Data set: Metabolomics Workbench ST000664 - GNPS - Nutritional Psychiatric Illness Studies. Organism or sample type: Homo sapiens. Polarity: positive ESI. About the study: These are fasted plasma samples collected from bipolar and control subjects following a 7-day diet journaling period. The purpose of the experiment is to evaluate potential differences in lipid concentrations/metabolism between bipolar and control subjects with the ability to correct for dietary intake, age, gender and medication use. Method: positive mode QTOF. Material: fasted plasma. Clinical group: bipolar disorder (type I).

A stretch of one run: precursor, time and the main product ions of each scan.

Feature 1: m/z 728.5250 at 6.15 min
{"mz": [728.5156, 669.5032, 545.5047, 669.4387, 184.0728, 668.4871, 545.4652, 545.4398, 146.9797, 523.4606],
 "y": [100, 48, 23, 13, 12, 11, 10, 7, 3, 3]}

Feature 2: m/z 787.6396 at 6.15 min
{"mz": [729.5851, 184.0734, 727.5485],
 "y": [100, 30, 6]}

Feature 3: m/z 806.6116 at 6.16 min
{"mz": [184.0729, 803.9750, 125.0006, 496.3367, 184.9625, 185.0683, 184.8505, 86.0984, 623.4956, 550.3273],
 "y": [100, 28, 11, 8, 6, 6, 5, 5, 4, 4]}

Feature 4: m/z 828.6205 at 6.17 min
{"mz": [769.4730, 645.4817, 770.5621, 623.4993, 184.0730, 146.9818],
 "y": [100, 87, 16, 10, 3, 3]}

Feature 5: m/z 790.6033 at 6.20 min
{"mz": [732.5499, 184.0736, 369.3506, 404.3886, 756.5512],
 "y": [100, 20, 12, 4, 4]}

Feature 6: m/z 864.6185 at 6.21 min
{"mz": [806.5626, 864.6166, 184.0741],
 "y": [100, 12, 11]}

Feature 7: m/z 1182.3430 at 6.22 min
{"mz": [717.5851, 806.5643, 718.5903, 807.5670, 1182.3372, 184.0743, 828.5485, 729.5889, 751.5582, 751.5916],
 "y": [100, 38, 37, 18, 17, 16, 16, 15, 11, 9]}

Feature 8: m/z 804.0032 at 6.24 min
{"mz": [783.5634, 782.5636, 184.0728, 784.5685, 185.0762, 621.4858],
 "y": [100, 74, 63, 36, 7, 4]}

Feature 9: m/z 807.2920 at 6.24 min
{"mz": [184.0728, 185.0756, 804.9727, 125.0002, 86.0979],
 "y": [100, 32, 12, 8, 3]}

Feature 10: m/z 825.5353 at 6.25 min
{"mz": [825.5420, 767.5717, 478.3275, 550.3219, 184.0732, 623.5048, 697.4169, 808.5754, 807.5666, 806.5789],
 "y": [100, 19, 15, 11, 9, 6, 6, 5, 4, 3]}

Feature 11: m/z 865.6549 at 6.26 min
{"mz": [807.5659, 184.0727, 806.5599],
 "y": [100, 11, 7]}

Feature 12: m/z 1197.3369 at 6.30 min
{"mz": [806.5637, 782.5670, 184.0732, 783.5626, 807.5776, 829.5573, 759.5702, 794.5656, 804.5432, 854.5665],
 "y": [100, 80, 17, 17, 17, 14, 13, 13, 12, 12]}

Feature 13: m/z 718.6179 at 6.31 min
{"mz": [184.0733, 185.0762, 700.5842],
 "y": [100, 22, 4]}

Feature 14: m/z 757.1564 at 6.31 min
{"mz": [184.0737, 185.0742, 732.5488, 478.3193, 125.0001],
 "y": [100, 17, 6, 6, 3]}

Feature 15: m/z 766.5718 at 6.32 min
{"mz": [758.5642, 766.5655, 184.0733, 625.5062],
 "y": [100, 67, 29, 21]}

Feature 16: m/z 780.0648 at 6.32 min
{"mz": [759.5661, 758.5639, 184.0730, 760.5714, 721.4721, 597.4787, 185.0756],
 "y": [100, 69, 58, 51, 10, 9, 7]}

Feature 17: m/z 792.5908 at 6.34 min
{"mz": [792.5833, 184.0730, 758.5637, 759.5669, 783.5688, 784.5718, 760.5753, 782.5607, 785.5746, 185.0768],
 "y": [100, 46, 42, 38, 11, 10, 5, 4, 3, 3]}

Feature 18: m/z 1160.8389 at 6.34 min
{"mz": [758.5644, 780.5468, 782.5636, 804.5497, 781.5455, 759.5713, 1160.8375, 805.5533, 184.0725, 806.5598],
 "y": [100, 83, 72, 51, 45, 35, 35, 20, 18, 13]}

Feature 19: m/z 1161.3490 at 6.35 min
{"mz": [758.5635, 782.5633, 806.5690, 759.5693, 780.5500, 1161.3389, 184.0725, 783.5686, 781.5506, 804.5425],
 "y": [100, 99, 23, 14, 14, 12, 11, 11, 10, 7]}

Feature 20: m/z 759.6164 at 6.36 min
{"mz": [184.0732, 185.0756, 757.1314, 125.0007, 184.9630, 497.3415, 184.8510, 86.0985, 496.3377, 576.5045],
 "y": [100, 40, 25, 12, 7, 6, 5, 5, 4, 3]}

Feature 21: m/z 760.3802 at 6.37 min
{"mz": [184.0733, 185.0764, 186.0780, 758.1295, 125.0006],
 "y": [100, 52, 26, 10, 6]}

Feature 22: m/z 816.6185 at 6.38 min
{"mz": [758.5641, 184.0733, 816.6158],
 "y": [100, 15, 14]}

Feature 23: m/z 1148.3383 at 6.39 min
{"mz": [780.5440, 758.5624, 1148.3323, 721.4742, 759.5705, 781.5513, 184.0734],
 "y": [100, 78, 24, 9, 9, 7, 6]}

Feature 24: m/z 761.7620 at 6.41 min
{"mz": [184.0733, 185.0763, 186.0777, 759.1279, 187.0803, 124.9999],
 "y": [100, 50, 37, 6, 5, 3]}

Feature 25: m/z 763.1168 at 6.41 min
{"mz": [184.0723, 185.0755, 186.0763, 187.0801, 761.5865, 761.1284, 188.0797, 86.0983, 127.0088, 761.5463],
 "y": [100, 55, 53, 15, 5, 4, 4, 4, 3, 3]}

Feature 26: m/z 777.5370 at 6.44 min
{"mz": [777.5391, 502.3261, 478.3283, 758.5650, 184.0729, 575.5013, 649.4200, 605.5493, 759.5634, 737.4361],
 "y": [100, 13, 10, 7, 7, 5, 4, 3, 2, 2]}

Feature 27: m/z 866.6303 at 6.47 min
{"mz": [808.5810, 866.6321, 184.0735],
 "y": [100, 15, 11]}

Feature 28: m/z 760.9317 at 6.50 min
{"mz": [184.0739, 185.0768, 186.0778, 758.5643, 746.5668, 125.0009, 758.1315],
 "y": [100, 36, 15, 5, 4, 4, 3]}

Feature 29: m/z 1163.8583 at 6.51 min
{"mz": [784.5784, 758.5612, 785.5833, 759.5638, 184.0740, 786.5878, 809.5879],
 "y": [100, 54, 52, 32, 12, 4, 3]}

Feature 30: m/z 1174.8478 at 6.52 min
{"mz": [784.5797, 806.5603, 785.5815, 758.5657, 1174.8475, 807.5641, 780.5443, 746.5619, 759.5634, 808.5751],
 "y": [100, 46, 41, 41, 30, 25, 19, 17, 16, 15]}

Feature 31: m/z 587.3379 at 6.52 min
{"mz": [427.2501, 569.3203, 553.2866, 471.2201, 569.3565, 178.9994, 247.0614],
 "y": [100, 14, 13, 6, 5, 4, 3]}

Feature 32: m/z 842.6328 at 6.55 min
{"mz": [784.5786, 842.6317, 184.0733],
 "y": [100, 14, 13]}

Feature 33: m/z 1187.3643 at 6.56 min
{"mz": [784.5793, 806.5584, 808.5775, 1187.3536, 772.5818, 785.5817, 758.5663, 782.5605, 184.0732, 807.5607],
 "y": [100, 72, 36, 23, 21, 17, 12, 12, 11, 11]}

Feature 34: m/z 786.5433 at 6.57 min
{"mz": [184.0727, 185.0758, 186.0773, 784.0541, 124.9999],
 "y": [100, 52, 25, 12, 6]}

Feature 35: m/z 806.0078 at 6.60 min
{"mz": [785.5821, 784.5765, 184.0728, 786.5815, 747.4894, 623.4971, 185.0748],
 "y": [100, 87, 75, 44, 12, 11, 5]}

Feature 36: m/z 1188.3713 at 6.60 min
{"mz": [784.5759, 808.5750, 785.5820, 809.5846, 184.0728, 806.5591, 807.5632, 772.5782, 786.5803, 773.5807],
 "y": [100, 52, 23, 10, 9, 9, 7, 6, 5, 4]}

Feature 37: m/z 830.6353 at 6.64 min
{"mz": [772.5800, 771.4883, 184.0731, 647.4973],
 "y": [100, 14, 14, 13]}

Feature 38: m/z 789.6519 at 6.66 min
{"mz": [731.6003, 184.0733, 730.4805, 772.5804, 784.5795],
 "y": [100, 36, 8, 5, 5]}

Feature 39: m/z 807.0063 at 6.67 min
{"mz": [184.0736, 785.5807, 747.4882, 623.4989, 784.5814, 786.5864, 748.4912, 624.5001, 601.5153, 185.0777],
 "y": [100, 23, 22, 20, 15, 10, 7, 6, 5, 4]}

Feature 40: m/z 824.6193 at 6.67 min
{"mz": [766.5679, 184.0738],
 "y": [100, 20]}

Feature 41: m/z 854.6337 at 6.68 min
{"mz": [796.5803, 854.6307, 184.0736],
 "y": [100, 22, 12]}

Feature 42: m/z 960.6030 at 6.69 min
{"mz": [766.5682, 960.5954, 184.0739],
 "y": [100, 27, 10]}

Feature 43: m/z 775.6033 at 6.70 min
{"mz": [386.2756, 385.2722, 184.0726, 634.5246, 390.2755, 391.2777, 185.0758, 186.0772, 509.2853, 760.5814],
 "y": [100, 85, 78, 53, 46, 39, 25, 20, 9, 8]}

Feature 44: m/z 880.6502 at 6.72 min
{"mz": [822.5950, 880.6532, 184.0730],
 "y": [100, 18, 11]}

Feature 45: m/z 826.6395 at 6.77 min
{"mz": [768.5836, 826.6331, 184.0727],
 "y": [100, 25, 14]}

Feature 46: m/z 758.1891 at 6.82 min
{"mz": [184.0733, 185.0760],
 "y": [100, 6]}

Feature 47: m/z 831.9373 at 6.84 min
{"mz": [811.5972, 810.5966, 184.0730, 773.5839, 812.6003, 185.0755, 809.5865, 772.5980, 794.6168],
 "y": [100, 88, 61, 39, 15, 7, 4, 4, 3]}

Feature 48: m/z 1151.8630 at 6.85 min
{"mz": [782.5621, 760.5757, 761.5881, 1151.8564, 783.5654, 834.5865, 184.0724, 723.4877, 748.5831, 524.3634],
 "y": [100, 89, 57, 55, 48, 41, 20, 10, 6, 4]}

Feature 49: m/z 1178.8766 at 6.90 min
{"mz": [760.5795, 786.5959, 810.5944, 811.6034, 761.5810, 787.5991, 184.0727, 762.5880, 835.5975, 1178.8695],
 "y": [100, 95, 93, 54, 51, 50, 21, 7, 6, 4]}

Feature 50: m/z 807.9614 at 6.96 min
{"mz": [787.5991, 786.5956, 184.0733, 788.6007, 185.0761],
 "y": [100, 92, 41, 21, 4]}

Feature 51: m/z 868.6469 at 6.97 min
{"mz": [810.5958, 868.6474, 184.0733],
 "y": [100, 16, 11]}

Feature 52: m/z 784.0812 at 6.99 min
{"mz": [184.0732, 185.0759],
 "y": [100, 4]}

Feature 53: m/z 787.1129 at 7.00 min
{"mz": [184.0728, 185.0756, 125.0003, 785.0683, 784.0674, 86.0981, 524.3680],
 "y": [100, 16, 9, 6, 5, 4, 3]}

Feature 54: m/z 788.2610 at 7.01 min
{"mz": [184.0731, 185.0762, 186.0777, 786.0648, 125.0001],
 "y": [100, 36, 11, 5, 5]}

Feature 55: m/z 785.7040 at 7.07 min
{"mz": [184.0733, 185.0760],
 "y": [100, 10]}

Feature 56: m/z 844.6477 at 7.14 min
{"mz": [786.5956, 844.6453, 184.0731],
 "y": [100, 17, 11]}

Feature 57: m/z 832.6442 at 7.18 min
{"mz": [774.5958, 184.0732, 773.5058, 649.5146, 812.6062, 813.6157],
 "y": [100, 18, 11, 10, 9, 5]}

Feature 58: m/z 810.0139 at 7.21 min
{"mz": [184.0739, 807.9844, 787.5980, 750.5093],
 "y": [100, 5, 5, 4]}

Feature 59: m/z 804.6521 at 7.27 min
{"mz": [746.6002, 804.6500, 184.0730],
 "y": [100, 22, 15]}

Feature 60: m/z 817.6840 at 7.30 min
{"mz": [759.6326, 817.6764, 184.0736, 759.5560],
 "y": [100, 37, 27, 5]}

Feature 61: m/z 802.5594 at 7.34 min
{"mz": [184.0733, 744.5868, 385.2728, 802.5486, 185.0758, 418.3068, 661.5484, 186.0787, 800.0485],
 "y": [100, 81, 32, 28, 18, 18, 10, 8, 4]}

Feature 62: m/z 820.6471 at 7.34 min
{"mz": [762.5958, 184.0738],
 "y": [100, 19]}

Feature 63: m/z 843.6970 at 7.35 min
{"mz": [785.6487, 184.0734, 843.6981],
 "y": [100, 20, 18]}

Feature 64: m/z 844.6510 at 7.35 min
{"mz": [786.6019, 844.6456, 184.0737],
 "y": [100, 22, 15]}

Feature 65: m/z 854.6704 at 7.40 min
{"mz": [796.6166, 854.6661, 184.0732],
 "y": [100, 15, 13]}

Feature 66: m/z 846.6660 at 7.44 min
{"mz": [788.6073, 846.6539, 184.0732],
 "y": [100, 18, 12]}

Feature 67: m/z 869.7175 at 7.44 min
{"mz": [811.6613, 184.0729, 869.7131],
 "y": [100, 17, 14]}

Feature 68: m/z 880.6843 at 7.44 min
{"mz": [822.6298, 880.6821, 184.0727],
 "y": [100, 20, 11]}

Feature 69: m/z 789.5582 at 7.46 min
{"mz": [184.0733, 185.0763, 787.0828, 125.0002],
 "y": [100, 37, 13, 5]}

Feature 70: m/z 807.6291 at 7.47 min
{"mz": [807.6274, 748.5546, 624.5648, 184.0736, 789.6225, 749.6075, 805.0387],
 "y": [100, 20, 12, 4, 1, 1, 1]}

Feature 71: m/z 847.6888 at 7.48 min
{"mz": [789.6133, 184.0738, 788.6113],
 "y": [100, 11, 9]}

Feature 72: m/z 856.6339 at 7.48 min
{"mz": [856.6376, 798.6253, 184.0737, 797.6224],
 "y": [100, 26, 14, 2]}

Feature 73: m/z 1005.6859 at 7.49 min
{"mz": [811.6619, 1005.6916, 184.0736, 810.5911],
 "y": [100, 20, 12, 3]}

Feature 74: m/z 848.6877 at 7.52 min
{"mz": [790.6174, 184.0731, 789.6151],
 "y": [100, 28, 13]}

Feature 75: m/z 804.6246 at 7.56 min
{"mz": [804.6240, 746.5975, 184.0732, 663.5720, 795.6311, 387.2901, 621.4805, 361.2715, 796.6300, 359.2597],
 "y": [100, 54, 17, 4, 3, 3, 2, 2, 2, 2]}

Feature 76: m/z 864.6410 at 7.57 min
{"mz": [864.6406, 184.0733, 806.5596, 806.6722],
 "y": [100, 14, 12, 1]}

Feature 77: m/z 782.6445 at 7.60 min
{"mz": [764.6328, 184.0733, 602.5848, 262.2515, 584.5776, 723.4891, 599.5006, 723.5270, 641.5739, 620.5945],
 "y": [100, 70, 44, 23, 15, 13, 11, 9, 8, 6]}

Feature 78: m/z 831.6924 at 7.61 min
{"mz": [773.6482, 831.6907, 184.0734],
 "y": [100, 74, 32]}

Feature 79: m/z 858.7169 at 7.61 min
{"mz": [800.6636, 184.0732, 799.6572],
 "y": [100, 17, 7]}

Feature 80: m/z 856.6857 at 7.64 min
{"mz": [798.6333, 184.0734, 796.6350],
 "y": [100, 14, 4]}

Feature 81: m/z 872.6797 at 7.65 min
{"mz": [814.6277, 872.6747, 184.0735],
 "y": [100, 24, 11]}

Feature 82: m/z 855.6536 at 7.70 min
{"mz": [797.6211, 795.6288, 184.0732, 796.6100, 736.5567],
 "y": [100, 25, 15, 8, 4]}

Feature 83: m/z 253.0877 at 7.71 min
{"mz": [195.0367, 116.9684, 59.0634, 253.0905, 134.9776],
 "y": [100, 66, 44, 11, 6]}

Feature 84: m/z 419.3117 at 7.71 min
{"mz": [419.3099, 410.3026, 162.9470, 262.2567, 314.9877, 149.0240, 222.0193, 293.1717, 250.2518, 301.2033],
 "y": [100, 18, 18, 8, 8, 6, 6, 4, 3, 2]}

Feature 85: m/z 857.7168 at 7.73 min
{"mz": [799.6627, 184.0729, 857.7092, 195.0355],
 "y": [100, 17, 14, 4]}

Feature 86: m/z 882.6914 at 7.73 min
{"mz": [824.6490, 882.6920, 184.0734],
 "y": [100, 20, 12]}

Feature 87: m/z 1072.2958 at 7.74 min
{"mz": [1072.3043, 355.0681, 371.0982, 445.1215, 429.0906, 1037.2620, 503.1008, 577.1126, 341.0175, 281.0504],
 "y": [100, 23, 17, 14, 14, 9, 6, 5, 5, 4]}

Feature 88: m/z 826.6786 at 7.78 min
{"mz": [826.6671, 808.6620, 646.6082, 628.5954, 184.0731, 264.2679, 616.5958, 664.6185, 185.0761, 768.5901],
 "y": [100, 48, 20, 16, 15, 6, 3, 2, 2, 2]}

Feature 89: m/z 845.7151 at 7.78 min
{"mz": [787.6624, 184.0737, 845.7162],
 "y": [100, 20, 14]}

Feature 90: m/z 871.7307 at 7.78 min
{"mz": [813.6771, 184.0733, 871.7319],
 "y": [100, 18, 12]}

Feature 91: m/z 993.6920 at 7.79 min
{"mz": [799.6622, 993.6957, 184.0721, 933.6229, 813.6721],
 "y": [100, 22, 16, 14, 6]}

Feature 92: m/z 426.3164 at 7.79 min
{"mz": [426.3198, 162.9465, 417.3172, 264.2685, 222.0212, 417.8141, 184.0714, 307.2102, 240.0307, 294.1956],
 "y": [100, 15, 15, 11, 5, 3, 2, 2, 2, 2]}

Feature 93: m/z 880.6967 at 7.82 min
{"mz": [822.6334, 880.6840, 184.0736],
 "y": [100, 16, 10]}

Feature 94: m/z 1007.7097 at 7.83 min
{"mz": [813.6797, 1007.7053, 184.0735],
 "y": [100, 20, 12]}

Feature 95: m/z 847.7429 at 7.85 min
{"mz": [789.6668, 184.0735, 788.6666, 185.0764],
 "y": [100, 17, 14, 4]}

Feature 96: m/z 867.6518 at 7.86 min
{"mz": [867.6599, 809.5815, 184.0728, 185.0757, 819.6318, 808.5688, 864.8405],
 "y": [100, 24, 12, 2, 2, 1, 1]}

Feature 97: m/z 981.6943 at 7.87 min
{"mz": [787.6619, 981.6891, 184.0727],
 "y": [100, 21, 14]}

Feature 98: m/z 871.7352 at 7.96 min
{"mz": [813.6777, 184.0736, 871.7320],
 "y": [100, 18, 13]}

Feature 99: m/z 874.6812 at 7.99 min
{"mz": [816.6471, 184.0734, 815.6924],
 "y": [100, 31, 4]}

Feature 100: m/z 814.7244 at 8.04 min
{"mz": [184.0737, 185.0767, 796.6667, 634.6082, 812.0613, 616.5989, 125.0006],
 "y": [100, 27, 26, 7, 6, 5, 4]}
